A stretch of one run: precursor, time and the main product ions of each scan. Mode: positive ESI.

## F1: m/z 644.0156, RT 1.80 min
* 644.0112 : 1000
* 642.0010 : 37
* 641.4964 : 22
* 641.0014 : 201
* 617.9859 : 15
* 603.0275 : 39
* 602.3608 : 13
* 602.0236 : 93
* 601.5042 : 12
* 582.0161 : 14
* 562.0214 : 20
* 540.0000 : 18
* 521.9958 : 14
* 414.9619 : 12
* 413.9762 : 14
* 393.9628 : 16
* 386.2353 : 15
* 357.9953 : 13

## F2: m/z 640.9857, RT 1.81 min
* 637.9656 : 165
* 604.0300 : 142
* 603.0244 : 159
* 602.0238 : 1000
* 595.9835 : 116
* 595.1993 : 113
* 582.0083 : 142
* 562.0122 : 132
* 542.0024 : 132
* 540.0262 : 132
* 540.0063 : 96
* 538.0151 : 106
* 518.0133 : 113
* 443.2865 : 109
* 393.9699 : 123
* 381.2012 : 103
* 252.9633 : 113
* 247.9282 : 126

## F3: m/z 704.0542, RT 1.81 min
* 649.9980 : 30
* 645.0082 : 219
* 644.2261 : 33
* 644.0089 : 1000
* 641.4893 : 34
* 623.0434 : 77
* 622.0298 : 59
* 602.0178 : 100
* 598.9384 : 39
* 582.0274 : 36
* 517.9971 : 32
* 490.4534 : 39
* 474.8747 : 29
* 331.8689 : 40
* 296.9644 : 30
* 246.9696 : 33
* 205.9909 : 29
* 184.9653 : 29

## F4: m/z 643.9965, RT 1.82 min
* 641.4971 : 150
* 641.0000 : 1000
* 639.9781 : 46
* 622.0339 : 43
* 619.9818 : 76
* 603.0214 : 70
* 602.0262 : 316
* 583.0297 : 56
* 582.0134 : 46
* 562.0245 : 51
* 551.8994 : 45
* 533.4368 : 44
* 519.0103 : 43
* 455.9873 : 52
* 425.1330 : 50
* 398.8343 : 56
* 373.9696 : 60
* 272.9296 : 56

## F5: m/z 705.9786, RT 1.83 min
* 705.9767 : 202
* 677.9664 : 60
* 645.0222 : 141
* 644.9291 : 39
* 644.0121 : 1000
* 642.0297 : 49
* 640.9978 : 42
* 622.0289 : 131
* 602.0283 : 110
* 569.4368 : 39
* 517.4650 : 47
* 478.9986 : 57
* 468.0552 : 48
* 455.9785 : 86
* 446.8633 : 47
* 352.9709 : 68
* 249.9451 : 55
* 218.8998 : 47

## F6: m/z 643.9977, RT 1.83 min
* 641.5044 : 427
* 641.2601 : 86
* 641.1831 : 104
* 641.0076 : 1000
* 622.0327 : 99
* 603.0278 : 78
* 602.0135 : 432
* 562.0033 : 59
* 521.9875 : 57
* 519.9847 : 83
* 498.9373 : 57
* 455.9808 : 73
* 435.9772 : 55
* 332.9328 : 75
* 325.2668 : 57
* 322.3658 : 65
* 290.9220 : 65
* 183.9518 : 70

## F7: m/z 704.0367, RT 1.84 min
* 685.9883 : 63
* 645.0118 : 181
* 644.0092 : 1000
* 643.3701 : 62
* 641.5046 : 56
* 641.3811 : 63
* 641.0045 : 60
* 622.0295 : 121
* 602.0197 : 166
* 574.1431 : 63
* 462.0903 : 50
* 457.9853 : 52
* 418.0351 : 52
* 331.2172 : 62
* 275.2176 : 56
* 244.9306 : 65
* 204.9653 : 65
* 84.9152 : 62

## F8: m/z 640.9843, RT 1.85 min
* 622.0260 : 127
* 603.0201 : 213
* 602.0211 : 1000
* 582.0228 : 157
* 555.4296 : 110
* 540.0173 : 117
* 501.9799 : 110
* 472.8208 : 150
* 428.9389 : 153
* 373.9677 : 110
* 350.9589 : 133
* 332.9736 : 117
* 331.9539 : 163
* 316.9405 : 110
* 265.9419 : 130
* 254.9479 : 113
* 227.8625 : 113
* 207.9484 : 167

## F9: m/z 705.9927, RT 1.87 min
* 705.9828 : 513
* 644.9933 : 158
* 644.0110 : 1000
* 641.0047 : 91
* 622.0236 : 317
* 603.0470 : 103
* 602.0214 : 333
* 582.0108 : 138
* 524.9522 : 75
* 494.8392 : 79
* 455.2844 : 82
* 437.9847 : 70
* 424.8901 : 82
* 410.3242 : 72
* 399.8792 : 68
* 367.9167 : 72
* 332.9513 : 75
* 187.9781 : 75

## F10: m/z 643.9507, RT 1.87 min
* 641.5068 : 411
* 641.0046 : 1000
* 640.9406 : 438
* 640.0695 : 168
* 603.0229 : 168
* 602.0220 : 638
* 583.0165 : 211
* 581.8157 : 162
* 573.3287 : 168
* 562.0103 : 205
* 540.0013 : 195
* 497.9915 : 151
* 491.5889 : 157
* 477.9813 : 222
* 436.9844 : 178
* 417.4642 : 151
* 221.9670 : 151
* 83.0235 : 151

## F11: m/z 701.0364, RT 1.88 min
* 698.0004 : 82
* 677.9869 : 106
* 657.9656 : 115
* 646.4238 : 79
* 645.0200 : 153
* 644.9770 : 91
* 644.0131 : 1000
* 643.9216 : 74
* 643.2540 : 112
* 640.9975 : 303
* 622.0367 : 326
* 602.0290 : 135
* 581.9303 : 79
* 517.9920 : 76
* 483.5038 : 100
* 325.8186 : 88
* 208.9282 : 112
* 136.9875 : 88

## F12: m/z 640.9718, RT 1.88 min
* 637.9797 : 144
* 622.0242 : 138
* 603.0358 : 142
* 602.0235 : 1000
* 582.0237 : 177
* 562.0092 : 126
* 539.9979 : 80
* 518.0034 : 225
* 497.9983 : 76
* 486.9650 : 76
* 353.3799 : 69
* 329.9545 : 71
* 321.0122 : 85
* 282.9618 : 78
* 274.9304 : 83
* 246.9170 : 103
* 230.9275 : 73
* 186.9645 : 188

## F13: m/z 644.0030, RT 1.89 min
* 644.0126 : 1000
* 642.0053 : 18
* 641.5023 : 40
* 641.0065 : 231
* 640.9214 : 16
* 637.9811 : 9
* 622.0366 : 15
* 606.4280 : 11
* 603.0416 : 14
* 602.0212 : 117
* 582.0059 : 15
* 562.0256 : 10
* 542.0012 : 10
* 518.0015 : 13
* 415.9832 : 9
* 393.9716 : 9
* 311.8729 : 9
* 265.9454 : 9

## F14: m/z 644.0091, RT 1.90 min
* 644.0089 : 1000
* 642.0114 : 39
* 641.4996 : 89
* 641.4222 : 12
* 641.0019 : 198
* 604.0286 : 21
* 603.0082 : 16
* 602.0187 : 73
* 601.9412 : 18
* 582.0155 : 24
* 581.9543 : 12
* 540.0096 : 13
* 518.0015 : 42
* 393.9540 : 10
* 374.9414 : 12
* 371.9669 : 10
* 247.9312 : 12
* 227.9975 : 11

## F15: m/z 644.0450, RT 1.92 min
* 642.0142 : 97
* 641.5078 : 245
* 641.2953 : 43
* 641.0037 : 1000
* 640.9308 : 54
* 637.9662 : 87
* 623.0472 : 48
* 617.9612 : 64
* 604.0453 : 62
* 602.0187 : 351
* 582.0032 : 61
* 577.1880 : 42
* 540.0037 : 116
* 519.9949 : 54
* 459.9758 : 61
* 272.9589 : 49
* 247.9330 : 80
* 244.9159 : 59

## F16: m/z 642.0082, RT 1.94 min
* 637.9971 : 153
* 622.0445 : 101
* 617.9636 : 114
* 603.0226 : 180
* 602.0186 : 1000
* 583.0276 : 116
* 582.0131 : 138
* 542.0097 : 106
* 519.9904 : 159
* 502.0049 : 135
* 417.9756 : 127
* 397.9660 : 116
* 311.9420 : 132
* 268.9385 : 85
* 247.9285 : 291
* 241.9471 : 93
* 225.9900 : 98
* 207.0232 : 103

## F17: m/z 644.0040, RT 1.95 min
* 644.0104 : 1000
* 642.0073 : 31
* 641.5067 : 44
* 641.0043 : 128
* 640.8669 : 12
* 637.9738 : 16
* 617.9638 : 13
* 603.0193 : 23
* 602.1684 : 17
* 602.0175 : 128
* 599.9631 : 10
* 582.0113 : 12
* 497.9909 : 11
* 455.9846 : 16
* 318.0163 : 13
* 311.9459 : 13
* 263.9478 : 12
* 120.9788 : 11

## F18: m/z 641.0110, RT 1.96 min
* 641.0087 : 1000
* 603.0289 : 160
* 602.0171 : 667
* 582.0164 : 149
* 547.5883 : 109
* 543.0108 : 101
* 539.9988 : 144
* 521.9917 : 96
* 517.9969 : 98
* 499.9796 : 106
* 455.9798 : 138
* 443.1857 : 88
* 402.2910 : 98
* 393.9666 : 104
* 288.9933 : 104
* 247.9276 : 106
* 247.7293 : 96
* 232.9206 : 96

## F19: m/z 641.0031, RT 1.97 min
* 641.0016 : 1000
* 619.9634 : 38
* 604.0303 : 53
* 603.0129 : 48
* 602.0200 : 440
* 601.9676 : 58
* 601.6132 : 44
* 582.0241 : 52
* 576.8024 : 38
* 562.0057 : 102
* 542.0057 : 100
* 518.0071 : 67
* 458.9653 : 41
* 415.9734 : 57
* 376.2224 : 51
* 354.9626 : 38
* 250.9336 : 38
* 228.9121 : 44

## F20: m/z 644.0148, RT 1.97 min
* 644.0093 : 1000
* 641.4967 : 68
* 640.9965 : 136
* 637.9668 : 35
* 622.0212 : 33
* 602.0239 : 182
* 582.0177 : 40
* 577.9528 : 31
* 562.0212 : 68
* 550.0771 : 36
* 542.0013 : 35
* 540.0125 : 39
* 455.9897 : 45
* 445.9324 : 30
* 310.9390 : 41
* 307.9529 : 35
* 213.9204 : 37
* 204.9713 : 36

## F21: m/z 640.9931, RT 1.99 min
* 641.0018 : 1000
* 622.0244 : 84
* 603.0173 : 136
* 602.0245 : 620
* 601.9694 : 223
* 582.0201 : 239
* 562.0078 : 163
* 542.0007 : 84
* 449.9734 : 77
* 435.9790 : 141
* 334.9340 : 134
* 308.9262 : 84
* 284.8907 : 81
* 269.9532 : 79
* 269.7560 : 81
* 254.9229 : 110
* 229.9538 : 124
* 224.9677 : 86

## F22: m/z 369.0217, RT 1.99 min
* 363.2250 : 525
* 360.0005 : 407
* 351.9684 : 576
* 343.6678 : 424
* 339.2275 : 1000
* 327.2282 : 407
* 303.1415 : 441
* 297.9932 : 559
* 296.9334 : 491
* 286.0648 : 424
* 248.9507 : 763
* 247.9281 : 542
* 213.1693 : 475
* 188.0653 : 441
* 185.9521 : 424
* 156.9948 : 491
* 137.0960 : 424
* 125.9942 : 508

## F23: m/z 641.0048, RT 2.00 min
* 641.0002 : 1000
* 622.0290 : 41
* 602.0232 : 441
* 582.0141 : 103
* 562.0106 : 61
* 521.9953 : 65
* 518.0272 : 58
* 477.9966 : 37
* 475.9922 : 41
* 435.9821 : 43
* 393.9765 : 59
* 365.2375 : 36
* 336.9451 : 56
* 331.9481 : 47
* 329.9594 : 37
* 289.9335 : 46
* 288.9986 : 50
* 247.9045 : 37

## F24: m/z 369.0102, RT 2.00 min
* 355.9480 : 635
* 349.0055 : 1000
* 348.7094 : 577
* 339.9984 : 635
* 339.1406 : 635
* 337.9888 : 865
* 329.2398 : 558
* 323.2199 : 577
* 317.2055 : 539
* 292.9500 : 635
* 278.9062 : 539
* 271.9276 : 558
* 270.9906 : 692
* 267.9366 : 885
* 227.9612 : 654
* 217.0001 : 615
* 185.9359 : 558
* 180.9720 : 539

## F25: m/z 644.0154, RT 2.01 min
* 644.0109 : 1000
* 642.0137 : 22
* 641.4997 : 83
* 641.1366 : 18
* 641.0037 : 218
* 622.0217 : 19
* 603.0375 : 49
* 602.0232 : 162
* 582.0280 : 26
* 562.0016 : 18
* 518.0004 : 28
* 469.0074 : 18
* 423.8893 : 18
* 417.9724 : 16
* 352.0221 : 16
* 254.9250 : 20
* 189.0816 : 15
* 168.0083 : 15

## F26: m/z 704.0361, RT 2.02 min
* 670.6762 : 39
* 646.0551 : 76
* 645.0143 : 130
* 644.0106 : 1000
* 643.8511 : 104
* 622.0252 : 174
* 618.8984 : 39
* 602.0201 : 57
* 585.8776 : 53
* 540.0135 : 47
* 523.8560 : 50
* 433.9828 : 51
* 360.7827 : 39
* 335.2038 : 77
* 310.9101 : 38
* 289.9097 : 39
* 145.0069 : 44
* 82.9449 : 39

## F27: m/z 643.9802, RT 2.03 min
* 641.5042 : 434
* 641.0066 : 1000
* 604.0270 : 99
* 602.0255 : 388
* 547.1139 : 61
* 540.0125 : 76
* 534.8093 : 57
* 403.0942 : 51
* 395.9602 : 112
* 392.9066 : 67
* 330.8630 : 51
* 305.9925 : 61
* 263.9556 : 51
* 245.9343 : 63
* 202.0402 : 76
* 200.9746 : 51
* 194.9475 : 51
* 185.9462 : 51

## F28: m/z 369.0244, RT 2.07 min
* 357.9907 : 1000
* 357.7388 : 593
* 349.0078 : 574
* 347.9998 : 796
* 347.2859 : 574
* 338.0003 : 648
* 336.9536 : 722
* 304.9398 : 574
* 291.8994 : 574
* 288.9642 : 556
* 273.9442 : 574
* 265.9409 : 611
* 263.2296 : 556
* 247.9290 : 704
* 246.9200 : 871
* 244.0422 : 741
* 143.9971 : 556
* 123.1156 : 519

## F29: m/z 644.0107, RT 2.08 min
* 644.0115 : 1000
* 642.0163 : 17
* 641.4964 : 48
* 641.2326 : 15
* 641.0054 : 177
* 622.0349 : 17
* 603.0198 : 17
* 602.0256 : 83
* 583.0353 : 15
* 562.0035 : 18
* 542.0027 : 29
* 540.0160 : 17
* 537.9965 : 17
* 518.0128 : 15
* 510.0311 : 15
* 435.9882 : 18
* 266.9240 : 17
* 247.9332 : 24

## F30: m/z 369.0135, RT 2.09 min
* 367.2517 : 378
* 360.0077 : 487
* 355.9524 : 392
* 354.3137 : 351
* 348.7335 : 432
* 348.4267 : 446
* 337.6888 : 378
* 327.9980 : 419
* 318.0080 : 608
* 316.9401 : 365
* 298.1811 : 392
* 282.9529 : 392
* 247.9310 : 1000
* 243.9343 : 676
* 232.1010 : 351
* 228.9089 : 406
* 155.0133 : 446
* 121.9755 : 351

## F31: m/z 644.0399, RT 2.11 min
* 642.5015 : 117
* 642.0217 : 94
* 641.5032 : 380
* 641.2166 : 119
* 641.0056 : 1000
* 640.4996 : 75
* 602.0145 : 363
* 582.0124 : 157
* 561.9996 : 104
* 540.0201 : 73
* 518.0060 : 123
* 495.9518 : 81
* 455.9839 : 136
* 393.9616 : 88
* 364.4000 : 83
* 316.9397 : 71
* 254.9253 : 67
* 140.0217 : 67

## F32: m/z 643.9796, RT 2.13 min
* 642.0045 : 99
* 641.4983 : 298
* 641.0087 : 1000
* 617.9651 : 99
* 603.0386 : 97
* 602.0211 : 732
* 601.9646 : 91
* 585.3565 : 91
* 582.0161 : 224
* 562.0153 : 105
* 542.0012 : 122
* 540.0004 : 99
* 522.0057 : 97
* 455.9770 : 105
* 393.9633 : 105
* 254.9241 : 185
* 228.9234 : 94
* 132.9884 : 91

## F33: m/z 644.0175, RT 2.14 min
* 644.0117 : 1000
* 642.0037 : 38
* 641.9317 : 12
* 641.7620 : 12
* 641.5025 : 104
* 641.2497 : 25
* 641.0015 : 248
* 640.9449 : 15
* 617.9290 : 13
* 603.0139 : 22
* 602.3925 : 12
* 602.0220 : 134
* 582.0073 : 19
* 539.9939 : 16
* 488.8211 : 12
* 311.9445 : 17
* 285.9641 : 13
* 204.9733 : 21

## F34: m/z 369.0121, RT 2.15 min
* 364.7471 : 390
* 359.9771 : 354
* 358.0023 : 1000
* 348.9980 : 427
* 343.9534 : 341
* 340.0036 : 354
* 334.9223 : 402
* 313.9380 : 488
* 306.9962 : 305
* 296.8980 : 341
* 286.9794 : 378
* 270.9191 : 415
* 247.9174 : 378
* 243.9498 : 341
* 206.1995 : 402
* 205.9360 : 317
* 120.9789 : 427
* 109.1023 : 390

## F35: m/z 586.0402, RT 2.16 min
* 559.0256 : 411
* 558.0163 : 1000
* 535.6156 : 241
* 530.4336 : 232
* 475.9938 : 616
* 463.9941 : 295
* 393.9988 : 277
* 391.9447 : 295
* 332.9718 : 214
* 331.9439 : 214
* 330.9363 : 232
* 315.9615 : 214
* 289.9601 : 330
* 267.9418 : 313
* 254.9261 : 402
* 245.9343 : 438
* 242.9133 : 268
* 216.0216 : 259

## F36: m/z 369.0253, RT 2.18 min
* 350.0067 : 483
* 346.9405 : 450
* 339.2260 : 1000
* 338.9968 : 850
* 338.3391 : 517
* 331.0447 : 583
* 308.9510 : 450
* 294.1368 : 433
* 289.9602 : 450
* 289.7908 : 533
* 281.9229 : 417
* 247.9257 : 717
* 227.9141 : 433
* 206.0330 : 517
* 150.9777 : 767
* 130.1473 : 483
* 118.9799 : 417
* 113.9856 : 417

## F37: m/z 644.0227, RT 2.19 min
* 642.0142 : 132
* 641.5251 : 223
* 641.0049 : 1000
* 640.6978 : 96
* 622.0109 : 91
* 602.0255 : 576
* 582.0156 : 149
* 562.0085 : 179
* 521.9999 : 154
* 477.9817 : 113
* 459.9587 : 96
* 455.9930 : 151
* 373.9621 : 124
* 314.9443 : 102
* 307.9944 : 91
* 265.9463 : 88
* 247.1248 : 107
* 125.9955 : 130

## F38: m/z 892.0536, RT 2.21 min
* 623.0327 : 224
* 622.0281 : 1000
* 558.0181 : 35
* 554.9830 : 36
* 540.0094 : 68
* 477.9969 : 26
* 415.9644 : 37
* 393.9670 : 30
* 392.0039 : 24
* 339.9313 : 28
* 331.9450 : 33
* 329.9542 : 32
* 272.0356 : 81
* 271.0288 : 431
* 269.9425 : 24
* 247.9319 : 39
* 158.0043 : 43
* 156.0081 : 163

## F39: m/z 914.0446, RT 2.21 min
* 755.5089 : 83
* 709.9324 : 89
* 709.6132 : 99
* 671.8491 : 116
* 644.0105 : 136
* 629.1067 : 86
* 534.9279 : 99
* 531.5931 : 86
* 530.4595 : 119
* 518.9584 : 86
* 506.3501 : 93
* 484.9214 : 83
* 408.3974 : 83
* 330.9627 : 89
* 311.0047 : 119
* 295.0052 : 255
* 293.0129 : 1000
* 292.9782 : 195

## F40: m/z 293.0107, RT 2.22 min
* 293.0089 : 1000
* 291.1413 : 51
* 287.9927 : 64
* 287.1338 : 80
* 286.9203 : 56
* 283.1089 : 51
* 275.0904 : 56
* 272.0414 : 53
* 253.0078 : 48
* 232.1206 : 80
* 217.9402 : 48
* 205.1641 : 93
* 202.0436 : 61
* 199.9464 : 61
* 182.9701 : 53
* 141.0902 : 69

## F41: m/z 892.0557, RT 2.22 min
* 623.0325 : 134
* 622.0272 : 1000
* 621.9449 : 42
* 611.9063 : 26
* 558.0215 : 28
* 540.0061 : 97
* 477.9891 : 26
* 455.9819 : 32
* 413.9740 : 42
* 393.9779 : 36
* 352.9401 : 24
* 331.9532 : 42
* 273.0262 : 42
* 272.0300 : 73
* 271.0288 : 701
* 247.9301 : 28
* 157.0097 : 37
* 156.0097 : 200

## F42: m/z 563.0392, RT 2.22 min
* 555.0567 : 56
* 520.9062 : 64
* 490.6749 : 62
* 439.8398 : 58
* 422.9902 : 77
* 398.8679 : 58
* 363.0174 : 108
* 344.9930 : 83
* 312.0351 : 95
* 311.0212 : 145
* 295.0180 : 71
* 294.0161 : 214
* 293.2033 : 64
* 293.0103 : 1000
* 291.0999 : 64
* 212.9270 : 56
* 156.0106 : 56
* 92.0490 : 73

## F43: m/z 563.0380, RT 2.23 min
* 539.0107 : 40
* 495.9638 : 38
* 430.0772 : 58
* 415.9963 : 42
* 363.9698 : 37
* 363.1488 : 50
* 345.0152 : 50
* 339.3153 : 41
* 309.1129 : 38
* 297.2338 : 40
* 295.0058 : 92
* 294.0155 : 231
* 293.0118 : 1000
* 292.9589 : 50
* 290.0116 : 45
* 273.0185 : 44
* 271.0307 : 112
* 245.1460 : 65

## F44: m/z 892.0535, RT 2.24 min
* 624.0370 : 36
* 623.0314 : 171
* 622.0273 : 1000
* 558.0255 : 23
* 540.0031 : 54
* 478.0129 : 31
* 477.9826 : 32
* 475.9892 : 38
* 455.9843 : 41
* 415.9772 : 21
* 414.9763 : 20
* 273.0254 : 40
* 272.0356 : 44
* 271.0293 : 418
* 245.9349 : 21
* 204.9674 : 21
* 157.0137 : 22
* 156.0091 : 147

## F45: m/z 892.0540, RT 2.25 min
* 623.0356 : 135
* 622.0289 : 1000
* 558.0195 : 27
* 540.0109 : 78
* 477.9915 : 23
* 393.9673 : 44
* 331.9578 : 30
* 293.0121 : 24
* 289.9441 : 24
* 273.0249 : 38
* 272.0285 : 83
* 271.0289 : 397
* 156.0094 : 156

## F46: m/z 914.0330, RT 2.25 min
* 797.6362 : 83
* 793.9927 : 94
* 742.9226 : 138
* 679.9670 : 97
* 678.9536 : 105
* 644.0065 : 152
* 639.5128 : 119
* 622.0340 : 196
* 616.4864 : 83
* 600.2582 : 99
* 533.9323 : 91
* 403.1022 : 91
* 363.0039 : 99
* 311.0226 : 122
* 296.0133 : 110
* 294.0048 : 110
* 293.0110 : 1000
* 292.9804 : 246

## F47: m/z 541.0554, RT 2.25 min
* 513.1556 : 71
* 512.5147 : 96
* 494.9251 : 66
* 454.3649 : 68
* 386.0453 : 83
* 336.9148 : 53
* 326.9901 : 58
* 313.1991 : 58
* 290.0168 : 99
* 272.0286 : 136
* 271.0302 : 1000
* 271.0006 : 139
* 257.0712 : 61
* 189.0429 : 73
* 181.0372 : 58
* 156.0094 : 841
* 120.0581 : 91
* 106.0499 : 76

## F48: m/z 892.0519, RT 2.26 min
* 624.0414 : 29
* 623.1038 : 36
* 623.0317 : 157
* 622.0280 : 1000
* 621.9411 : 33
* 617.7933 : 32
* 540.0171 : 29
* 511.9383 : 29
* 475.9893 : 36
* 455.9851 : 31
* 450.0057 : 25
* 353.9424 : 24
* 272.0304 : 52
* 271.0293 : 714
* 270.1827 : 24
* 264.9514 : 26
* 229.9144 : 25
* 156.0079 : 153

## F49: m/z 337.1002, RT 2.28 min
* 337.1020 : 1000
* 323.0352 : 26
* 319.8544 : 28
* 319.2838 : 29
* 299.0586 : 26
* 297.0575 : 42
* 296.1473 : 31
* 295.0090 : 27
* 280.1169 : 31
* 275.8903 : 28
* 275.0818 : 44
* 218.0361 : 26
* 217.9475 : 28
* 194.0205 : 28
* 151.1107 : 42
* 149.0126 : 37
* 116.0282 : 26
* 99.9912 : 51

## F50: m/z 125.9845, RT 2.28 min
* 125.9828 : 55
* 123.0216 : 99
* 120.9831 : 172
* 116.9695 : 67
* 108.0522 : 131
* 104.0100 : 78
* 103.9775 : 61
* 102.9651 : 64
* 99.9488 : 93
* 87.0166 : 64
* 84.9612 : 1000

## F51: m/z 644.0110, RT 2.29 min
* 644.0106 : 1000
* 642.0110 : 34
* 641.5056 : 58
* 640.9990 : 210
* 637.9645 : 13
* 617.9675 : 31
* 612.6232 : 13
* 602.0220 : 123
* 582.0193 : 33
* 540.0024 : 13
* 517.9949 : 17
* 475.9857 : 15
* 455.9890 : 15
* 435.9883 : 16
* 374.9518 : 13
* 371.9710 : 16
* 323.0565 : 12
* 252.9295 : 18

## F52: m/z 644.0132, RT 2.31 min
* 644.0109 : 1000
* 642.0079 : 32
* 641.5032 : 56
* 641.0056 : 249
* 632.1482 : 15
* 603.0220 : 16
* 602.0195 : 115
* 582.0165 : 28
* 547.4586 : 14
* 543.0013 : 12
* 477.9966 : 12
* 455.9931 : 18
* 347.6878 : 17
* 289.9487 : 12
* 244.9168 : 12
* 244.2128 : 12
* 184.9862 : 11
* 165.0029 : 11

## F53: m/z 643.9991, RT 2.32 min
* 642.0087 : 49
* 641.5016 : 318
* 641.2543 : 54
* 641.0043 : 1000
* 637.9965 : 59
* 617.9745 : 65
* 603.0155 : 48
* 602.0237 : 474
* 601.9567 : 48
* 582.0244 : 74
* 566.2781 : 47
* 517.9980 : 46
* 506.9526 : 59
* 407.6664 : 48
* 397.9729 : 50
* 329.9604 : 61
* 263.9452 : 69
* 250.9515 : 46

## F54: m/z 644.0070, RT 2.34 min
* 644.0086 : 1000
* 642.0034 : 31
* 641.5032 : 73
* 641.0086 : 260
* 640.8485 : 14
* 622.0427 : 15
* 617.9847 : 16
* 603.0324 : 26
* 602.0198 : 119
* 582.0163 : 40
* 552.0770 : 13
* 542.0012 : 28
* 455.9809 : 19
* 311.9407 : 16
* 289.9437 : 14
* 274.9309 : 16
* 247.9272 : 18
* 186.9558 : 16

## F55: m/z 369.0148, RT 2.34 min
* 369.0113 : 630
* 362.9319 : 783
* 360.2306 : 696
* 360.0071 : 630
* 355.9592 : 826
* 348.9938 : 935
* 338.0036 : 935
* 333.9601 : 652
* 326.0846 : 609
* 307.9842 : 826
* 292.0170 : 826
* 269.9356 : 717
* 265.9406 : 609
* 261.0588 : 609
* 247.9783 : 587
* 243.9339 : 1000
* 228.9187 : 913
* 153.0576 : 587

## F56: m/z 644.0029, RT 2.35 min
* 644.0110 : 1000
* 642.0032 : 27
* 641.5042 : 98
* 641.0059 : 354
* 640.8348 : 14
* 617.9750 : 19
* 603.0366 : 41
* 602.0206 : 160
* 582.0114 : 19
* 562.0059 : 22
* 561.0781 : 16
* 542.0060 : 14
* 538.0017 : 16
* 496.9944 : 14
* 454.0031 : 14
* 310.0124 : 17
* 252.9281 : 21
* 250.9290 : 13

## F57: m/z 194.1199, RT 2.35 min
* 190.0021 : 216
* 170.0824 : 304
* 160.9189 : 196
* 158.9948 : 177
* 144.0457 : 206
* 142.9686 : 284
* 135.0421 : 1000
* 133.0731 : 167
* 113.9424 : 245
* 89.0608 : 275

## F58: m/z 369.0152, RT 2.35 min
* 360.0096 : 651
* 359.2531 : 470
* 358.0110 : 561
* 356.7766 : 530
* 352.8496 : 485
* 347.3616 : 500
* 338.6813 : 530
* 338.0013 : 742
* 328.8924 : 455
* 301.9400 : 712
* 296.9275 : 470
* 285.9369 : 864
* 264.8961 : 500
* 247.9293 : 1000
* 230.9686 : 500
* 199.0641 : 455
* 177.1062 : 500
* 149.1361 : 515

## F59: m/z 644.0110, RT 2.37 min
* 644.0131 : 1000
* 642.0134 : 24
* 641.4973 : 69
* 640.9996 : 269
* 637.9746 : 28
* 622.0329 : 39
* 603.0317 : 25
* 602.0253 : 240
* 583.0209 : 21
* 582.0098 : 32
* 563.0064 : 21
* 542.0339 : 26
* 517.9867 : 24
* 496.9822 : 19
* 455.9940 : 21
* 254.9200 : 25
* 247.9308 : 21
* 204.9709 : 16

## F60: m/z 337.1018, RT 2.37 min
* 337.1014 : 1000
* 331.2108 : 39
* 322.2155 : 37
* 321.2653 : 53
* 313.1391 : 41
* 287.8829 : 58
* 269.9230 : 46
* 269.1584 : 48
* 268.8665 : 37
* 237.8919 : 43
* 227.9943 : 29
* 199.0007 : 32
* 120.0787 : 49
* 119.0478 : 43
* 85.0642 : 46

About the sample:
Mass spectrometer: impact
This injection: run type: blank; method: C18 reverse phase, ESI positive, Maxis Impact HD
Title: Malawi Legume Study
